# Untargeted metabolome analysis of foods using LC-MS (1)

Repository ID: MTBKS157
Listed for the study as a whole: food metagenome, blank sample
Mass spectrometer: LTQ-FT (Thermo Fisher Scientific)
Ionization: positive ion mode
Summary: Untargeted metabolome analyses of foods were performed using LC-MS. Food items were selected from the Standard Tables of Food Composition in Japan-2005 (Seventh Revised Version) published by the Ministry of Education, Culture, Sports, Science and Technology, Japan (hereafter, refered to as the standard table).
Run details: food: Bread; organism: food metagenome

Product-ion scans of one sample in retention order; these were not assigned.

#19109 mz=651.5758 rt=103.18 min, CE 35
577.544	999
616.154	823
595.293	326
369.334	302
351.225	110
311.145	84
368.685	40
633.502	40
409.243	35
309.342	35
598.576	34
265.331	27
594.438	27
619.576	26
597.709	22

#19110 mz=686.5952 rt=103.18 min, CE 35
549.476	999
383.396	793
637.381	503
355.166	425
551.334	205
439.443	198
409.380	177
669.042	116
521.540	115
655.189	107
476.758	103
572.421	92
473.121	72
643.721	66
567.688	57
546.475	55
425.728	51
398.948	51
287.212	49
539.121	39
397.384	37
479.020	36
604.296	33
316.243	32
566.688	26
239.181	26
334.112	20

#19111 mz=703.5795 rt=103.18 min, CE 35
615.086	999
685.559	475
615.816	392
421.395	371
686.230	281
591.193	228
672.144	225
608.400	175
568.108	163
616.783	155
587.728	152
367.275	116
531.822	106
498.899	104
576.595	101
440.798	101
455.291	100
515.163	90
321.333	89
389.347	83
429.058	77
391.426	73
423.330	64
295.312	63
319.291	63
491.527	61
632.469	55
559.547	52
303.357	47
433.235	46
636.439	43
448.040	43
505.128	43
640.424	41
556.934	40
425.698	37

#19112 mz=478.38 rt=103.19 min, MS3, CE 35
419.401	999
283.299	68

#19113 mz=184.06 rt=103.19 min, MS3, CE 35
85.991	999
124.959	315
166.261	110
59.957	95
71.087	34

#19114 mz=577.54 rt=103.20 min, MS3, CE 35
325.372	999
561.586	128
342.983	66
241.121	56
229.061	50
247.214	47
309.267	40
323.292	40
409.244	36
261.050	35
330.576	32
225.518	29
311.140	28
270.941	28
210.778	27
289.130	26
264.980	22

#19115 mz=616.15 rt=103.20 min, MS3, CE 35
442.374	999
441.492	231
598.293	126
363.282	78
516.364	72
579.152	61
557.486	51
341.513	50
467.205	45
331.245	45
497.499	43
571.289	42
585.619	30

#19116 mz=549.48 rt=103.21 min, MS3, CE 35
293.255	999
265.190	945
239.211	700
313.475	644
309.489	465
377.141	436
339.383	376
219.318	304
210.609	264
247.446	235

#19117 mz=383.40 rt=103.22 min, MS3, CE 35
239.154	999
221.383	839
136.257	576
295.251	419
123.055	404
211.204	349

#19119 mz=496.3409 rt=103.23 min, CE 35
478.382	999
183.977	821
479.194	29

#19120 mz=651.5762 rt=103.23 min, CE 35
577.559	999
594.865	234
369.242	228
595.588	188
616.320	130
351.412	104
265.177	63
614.992	32
395.213	31
277.221	30
634.092	26
621.629	25
311.089	25
535.372	21
299.136	20

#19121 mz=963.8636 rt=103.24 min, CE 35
625.561	999
643.099	159
889.875	153
642.460	62
373.208	44
665.863	29
429.275	25
